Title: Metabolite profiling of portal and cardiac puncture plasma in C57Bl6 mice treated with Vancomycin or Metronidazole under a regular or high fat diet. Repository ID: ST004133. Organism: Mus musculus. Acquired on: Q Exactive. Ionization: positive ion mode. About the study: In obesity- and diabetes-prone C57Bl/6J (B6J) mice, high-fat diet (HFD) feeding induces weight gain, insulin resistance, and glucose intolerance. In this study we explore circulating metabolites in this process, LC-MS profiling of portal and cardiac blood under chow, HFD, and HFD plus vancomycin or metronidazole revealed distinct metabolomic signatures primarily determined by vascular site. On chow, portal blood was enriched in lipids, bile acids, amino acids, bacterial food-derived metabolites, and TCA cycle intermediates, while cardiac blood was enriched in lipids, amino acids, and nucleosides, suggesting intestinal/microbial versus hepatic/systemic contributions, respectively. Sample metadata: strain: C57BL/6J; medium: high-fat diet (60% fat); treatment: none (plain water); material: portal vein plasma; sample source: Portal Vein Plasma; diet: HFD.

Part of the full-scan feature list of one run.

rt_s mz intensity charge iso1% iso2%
355 74.096 3.9e6 - - -
356 130.158 3.4e6 - - -
357 79.021 3.5e7 - - -
357 214.251 6.4e6 1 14 1
358 309.055 6.5e6 1 10 9
360 244.091 4.8e6 - - -
360 130.158 6.0e6 - - -
361 74.096 4.2e6 - - -
361 112.050 4.0e6 1 5 -
362 130.158 7.9e7 - - -
362 266.073 3.4e6 1 9 -
363 217.153 3.1e6 1 12 -
363 387.081 9.4e7 1 19 8
364 130.158 1.2e8 1 0 -
364 131.162 1.1e7 1 3 -
366 203.138 9.4e6 1 9 1
366 74.096 4.7e6 - - -
367 74.096 4.6e6 - - -
368 112.050 3.7e6 1 4 -
368 79.021 2.8e7 - - -
368 74.096 5.4e6 - - -
368 223.106 3.6e6 1 12 1
370 79.021 2.3e7 - - -
370 74.096 5.0e6 - - -
371 79.021 2.5e7 - - -
372 104.061 8.1e6 1 11 -
373 103.053 3.1e6 - - -
374 104.061 1.5e7 1 6 -
374 187.021 8.7e7 1 7 4
374 204.048 5.7e9 1 8 4
374 245.074 1.4e8 1 10 5
374 228.047 3.1e7 1 14 5
374 103.053 4.8e6 - - -
374 167.015 3.9e6 - - -
375 222.058 6.2e6 - - -
375 121.087 5.1e6 - - -
375 329.061 1.4e8 1 10 8
375 579.089 4.6e6 - - -
376 704.101 5.1e6 1 28 -
376 128.017 1.4e7 - - -
377 135.080 4.5e6 - - -
377 626.075 3.7e6 1 15 26
378 126.021 3.1e8 1 2 1
378 251.035 4.6e7 1 4 9
378 501.063 5.5e6 1 15 17
378 74.096 5.2e6 - - -
378 376.048 3.4e6 - - -
379 526.290 4.8e6 1 30 -
379 167.048 3.4e6 1 5 5
379 135.080 1.1e7 1 11 -
379 152.106 4.2e6 1 12 -
379 148.003 9.4e6 1 2 4
380 74.096 5.9e6 1 5 -
381 216.068 5.4e6 1 10 -
381 79.021 2.1e7 - - -
381 74.096 5.8e6 - - -
383 526.290 4.5e6 - - -
383 74.096 5.4e6 - - -
384 482.321 9.8e6 1 25 5
384 502.290 4.5e6 1 33 -
385 202.052 2.0e8 1 8 -
385 243.078 1.4e7 1 11 -
385 403.096 1.0e7 1 18 9
385 185.026 6.6e6 1 9 -
385 413.284 2.1e7 1 20 2
386 79.021 1.6e7 - - -
387 397.289 4.8e6 1 21 3
388 454.290 7.8e6 1 24 4
389 309.178 1.9e8 1 17 2
389 331.160 1.1e7 1 16 -
390 427.300 1.4e8 1 22 3
392 79.021 1.4e7 - - -
393 74.096 6.1e6 1 5 -
393 114.066 2.9e7 1 7 -
394 445.310 1.6e7 1 22 3
394 79.021 1.3e7 - - -
394 136.047 3.7e6 1 4 -
395 74.096 5.6e6 - - -
395 114.066 5.4e7 1 4 -
396 79.021 1.0e7 - - -
397 79.021 7.9e6 1 2 -
399 205.096 2.0e7 1 12 -
399 188.069 9.6e6 1 12 -
400 782.562 1.8e8 1 49 -
400 86.950 6.7e6 - - -
400 86.948 5.2e6 - - -
400 87.061 3.3e6 - - -
400 768.582 3.7e6 1 49 12
401 87.396 4.9e6 - - -
402 784.575 4.8e7 1 47 -
402 87.397 6.5e6 - - -
402 786.593 2.0e8 1 48 18
402 87.398 7.2e6 - - -
402 87.509 3.5e6 - - -
402 429.315 4.3e6 1 21 2
403 84.282 3.2e6 - - -
403 772.578 4.2e6 1 48 30
403 757.550 3.2e6 - - -
404 756.547 6.6e6 - - -
404 84.283 1.1e7 - - -
404 84.282 7.8e6 - - -
405 758.562 3.1e8 1 47 -
405 760.575 1.2e8 1 36 10
405 84.395 5.5e6 - - -
405 84.393 3.8e6 - - -
405 84.283 1.2e7 - - -
405 84.395 4.6e6 - - -
407 400.339 3.1e6 1 31 3
407 732.548 7.0e6 1 46 -
407 746.599 4.5e6 1 51 15
407 780.544 4.4e6 1 52 -
407 763.594 3.6e6 1 23 6
407 79.021 8.6e6 - - -
408 734.563 3.3e7 1 46 11
408 158.091 3.5e6 1 8 -
408 79.021 8.5e6 - - -
408 74.096 7.3e6 - - -
409 79.021 8.3e6 - - -
409 74.096 8.3e6 - - -
410 166.085 4.3e7 - - -
410 79.021 9.4e6 - - -
411 74.096 9.7e6 - - -
411 166.085 5.5e7 1 10 -
411 120.080 1.2e7 1 8 -
412 174.136 3.6e7 1 9 -
412 128.130 5.3e6 1 7 -
412 173.129 3.8e6 - - -
414 74.096 1.2e7 - - -
415 171.148 4.8e6 - - -
415 74.096 1.3e7 1 0 -
417 79.021 8.5e6 - - -
418 182.080 1.6e7 1 9 -
419 171.148 5.2e8 1 10 -
419 193.130 1.1e8 1 10 -
419 341.288 5.0e6 - - -
419 72.080 3.7e6 - - -
419 172.145 3.6e6 1 7 -
420 363.270 2.5e7 1 19 3
421 74.096 1.4e7 - - -
421 79.021 7.8e6 - - -
423 74.096 1.4e7 1 5 -
423 74.096 1.4e7 1 5 -
423 132.101 1.1e7 - - -
426 74.096 1.3e7 - - -
426 86.096 1.2e7 1 5 -
426 132.101 7.0e7 1 7 -
426 79.021 7.6e6 - - -
426 176.065 3.3e6 1 6 -
426 86.096 1.2e7 1 5 -
428 74.096 1.9e7 1 5 -
429 150.057 6.6e6 - - -
430 79.021 7.1e6 - - -
430 785.646 7.1e6 - - -
430 74.096 1.9e7 - - -
430 150.057 1.3e7 1 5 5
430 786.649 3.5e6 - - -
431 74.096 1.7e7 - - -
432 86.096 4.2e6 - - -
432 284.242 5.2e6 1 14 1
433 132.101 4.2e7 - - -
433 759.630 4.5e6 1 48 13
434 86.096 8.2e6 1 6 -
434 787.661 6.5e6 1 50 14
434 729.584 3.0e6 1 43 -
435 731.600 5.9e6 1 43 11
436 74.096 1.1e7 1 5 -
436 79.021 6.7e6 - - -
436 79.021 5.9e6 - - -
439 703.568 3.9e7 1 44 11
439 701.553 6.7e6 1 46 -
440 79.021 6.1e6 - - -
440 689.553 3.1e6 1 44 10
440 74.096 1.1e7 - - -
441 90.976 2.3e7 - - -
441 79.021 5.8e6 - - -
442 725.550 4.5e6 1 42 -
443 158.963 7.1e7 - - -
445 362.923 4.3e7 1 5 -
445 430.911 4.0e7 - - -
445 294.937 2.3e7 1 4 2
445 566.885 1.6e7 1 9 3
445 634.871 1.2e7 1 11 -
445 702.857 1.0e7 - - -
445 227.953 9.2e6 - - -
445 770.843 7.8e6 1 15 -
445 498.898 2.3e7 1 8 -
446 226.950 2.7e8 - - -
446 90.976 1.2e8 - - -
446 158.963 7.8e7 - - -
447 74.096 6.3e6 - - -
449 90.976 7.2e7 - - -
449 74.096 1.1e7 - - -
450 74.096 1.3e7 - - -
450 74.096 1.2e7 1 6 -
451 74.096 1.3e7 1 5 -
451 298.023 4.9e6 1 8 1
452 74.096 1.2e7 - - -
452 162.049 1.7e7 1 6 1
452 170.099 4.1e6 - - -
453 118.086 3.7e7 1 6 -
453 72.080 5.7e6 1 5 -
453 79.021 6.1e6 - - -
453 170.099 5.0e6 1 5 -
453 126.136 1.9e7 1 6 -
453 72.080 4.3e6 - - -
453 80.131 3.7e6 1 5 -
455 590.318 3.6e6 1 37 -
456 104.106 1.3e7 1 0 -
456 79.021 5.9e6 - - -
456 358.206 3.8e7 1 15 2
456 568.336 1.3e7 1 32 7
456 102.127 3.1e6 - - -
457 79.021 6.0e6 - - -
458 544.337 2.8e7 1 30 -
458 546.352 5.8e6 1 29 -
458 566.318 4.3e6 1 31 -
458 74.096 1.1e7 - - -
459 74.096 1.2e7 - - -
459 79.021 6.2e6 - - -
460 522.353 1.5e7 1 30 -
461 560.308 3.6e6 1 32 -
461 124.922 7.6e6 1 2 -
462 274.871 6.7e6 1 4 21
462 606.291 6.0e6 1 33 7
462 122.924 6.0e7 1 1 16
462 290.845 2.3e7 1 3 29
462 206.885 2.2e7 1 2 21
463 104.106 2.5e7 1 5 -
464 562.323 6.1e7 1 29 8
464 646.283 5.9e6 1 32 19
464 524.368 1.1e8 1 30 5
464 120.065 5.7e6 - - -
465 546.352 6.4e6 1 28 -
465 195.976 4.7e6 1 5 15
465 582.291 1.5e7 1 30 5
466 544.337 3.8e7 1 30 -
466 120.065 1.1e7 - - -
466 560.307 1.5e7 1 29 -
466 148.060 9.0e6 1 5 1
466 522.353 4.9e7 1 28 -
467 74.096 8.2e6 - - -
467 510.353 4.9e6 1 30 6
468 104.106 1.1e7 - - -
468 74.096 8.9e6 - - -
468 558.292 1.4e7 1 28 -
470 542.319 7.0e6 1 28 -
470 520.337 1.2e8 1 29 4
470 534.293 2.4e7 1 27 7
470 106.049 8.0e6 1 3 -
470 518.319 1.7e7 - - -
471 496.337 3.2e8 1 27 5
472 519.322 4.7e6 - - -
473 74.096 8.8e6 - - -
474 104.106 9.4e6 - - -
474 494.321 5.4e6 1 26 -
474 90.054 3.0e6 - - -
475 74.096 1.1e7 - - -
475 79.021 5.7e6 - - -
475 90.054 1.1e7 - - -
476 74.096 1.0e7 - - -
476 90.054 3.0e7 - - -
477 90.054 5.4e7 1 3 -
477 482.358 4.9e6 1 26 4
478 134.018 6.5e6 1 4 -
478 74.096 1.1e7 - - -
478 79.021 5.6e6 - - -
479 74.096 1.1e7 - - -
479 79.021 5.4e6 - - -
481 74.096 1.1e7 1 6 -
481 79.021 5.6e6 - - -
482 79.021 5.4e6 - - -
483 132.065 4.0e6 1 5 1
483 232.153 7.0e6 1 12 1
484 74.096 1.2e7 1 0 -
484 76.039 3.6e6 - - -
485 133.060 1.2e7 1 4 1
485 155.042 1.3e7 1 5 1
485 171.016 7.1e6 1 4 7
485 76.039 5.4e6 1 3 1
486 130.086 8.7e6 1 6 -
486 74.096 1.1e7 - - -
487 346.007 8.9e6 1 10 2
487 79.021 5.8e6 - - -
487 76.039 3.8e6 - - -
488 74.096 1.1e7 - - -
488 76.075 3.3e6 - - -
490 76.075 7.2e6 1 3 -
492 147.076 1.7e8 1 0 1
492 130.049 6.0e7 1 5 1
492 169.057 5.8e7 1 5 1
492 185.031 2.9e7 1 5 7
492 79.021 5.6e6 1 3 -
492 151.047 5.2e6 1 6 -
492 148.079 9.2e6 1 11 -
492 152.031 4.4e6 1 6 -
494 116.070 1.1e8 1 0 -
494 117.073 5.6e6 1 2 -
494 70.065 3.6e6 - - -
495 79.021 6.2e6 - - -
495 74.096 1.1e7 - - -
495 104.106 1.2e7 - - -
497 74.096 1.1e7 - - -
498 137.070 1.2e7 1 7 -
498 79.021 5.7e6 - - -
500 104.106 4.6e8 1 6 -
501 104.106 4.0e8 - - -
502 218.137 3.5e6 1 10 -
503 74.096 1.1e7 - - -
504 79.021 5.6e6 - - -
504 160.132 1.3e7 1 8 -
504 74.096 1.1e7 - - -
506 285.126 1.1e7 1 8 1
507 132.076 3.0e8 1 0 -
507 154.058 1.8e7 1 5 -
507 133.079 1.4e7 1 2 -
507 263.144 1.3e7 - - -
507 136.047 5.6e6 1 5 -
507 133.073 3.5e6 1 4 -
507 416.194 3.1e6 1 13 -
508 170.032 3.8e6 - - -
509 184.984 3.8e6 - - -
510 176.102 1.7e7 1 7 -
510 74.096 1.1e7 1 0 -
511 79.021 4.8e6 - - -
511 159.075 6.5e6 1 6 1
511 198.084 3.1e6 1 6 -
512 79.021 4.9e6 - - -
513 79.021 4.8e6 - - -
513 79.021 4.9e6 - - -
515 74.096 1.0e7 - - -
516 305.129 9.8e6 1 16 4
516 153.069 6.8e6 2 17 -
516 173.582 3.4e6 2 20 -
518 79.021 4.6e6 - - -
520 104.070 4.7e6 1 5 1
522 74.096 1.1e7 - - -
522 244.211 3.5e6 1 12 -
523 151.034 9.2e6 1 4 14
523 79.021 5.3e6 - - -
524 204.122 4.1e8 1 10 1
526 74.096 1.1e7 - - -
527 146.117 1.6e7 - - -
527 74.096 1.0e7 - - -
529 146.117 2.5e7 1 7 -
529 162.111 1.1e7 1 8 -
531 74.096 1.1e7 - - -
531 79.021 4.9e6 - - -
531 125.986 4.0e6 - - -
533 125.985 7.8e6 - - -
534 162.111 5.8e8 1 8 1
535 125.985 9.5e6 1 4 -
535 167.012 8.5e6 - - -
535 79.021 4.9e6 - - -
537 79.021 4.7e6 - - -
538 167.012 8.8e6 1 5 -
538 74.096 9.8e6 - - -
539 74.096 1.1e7 - - -
541 79.021 4.3e6 - - -
541 79.021 4.7e6 - - -
542 74.096 1.1e7 1 5 -
545 140.067 7.1e6 1 6 -
545 118.086 5.2e8 1 6 1
545 257.145 2.9e7 1 10 -
545 235.164 5.7e6 1 11 -
547 74.096 9.3e6 - - -
547 125.985 5.2e6 - - -
548 167.012 4.5e6 - - -
549 79.021 4.5e6 - - -
549 74.096 1.0e7 - - -
550 74.096 1.0e7 - - -
552 79.021 4.6e6 - - -
552 161.139 3.8e6 1 6 -
553 74.096 9.5e6 - - -
554 79.021 4.3e6 - - -
555 74.096 1.1e7 - - -
556 74.096 1.1e7 - - -
556 140.105 7.1e6 1 1 -
556 74.096 9.0e6 - - -
557 112.086 5.0e6 1 7 -
557 74.096 9.9e6 - - -
558 175.118 6.3e7 1 6 -
559 74.096 1.1e7 - - -
561 156.076 1.6e7 1 7 -
561 74.096 1.0e7 1 5 -
562 79.021 4.0e6 - - -
563 74.096 9.8e6 - - -
564 74.096 9.5e6 - - -
564 133.096 3.3e6 - - -
565 74.096 1.0e7 - - -
565 133.096 9.5e6 1 0 -
565 79.021 4.4e6 - - -
566 133.096 9.8e6 1 0 -
566 116.070 4.2e6 1 4 1
569 74.096 9.3e6 1 0 -
569 189.134 5.1e6 1 7 -
570 175.118 6.5e6 - - -
570 133.096 7.4e6 - - -
570 156.076 6.2e6 - - -
570 116.070 3.3e6 - - -
571 74.096 9.9e6 - - -
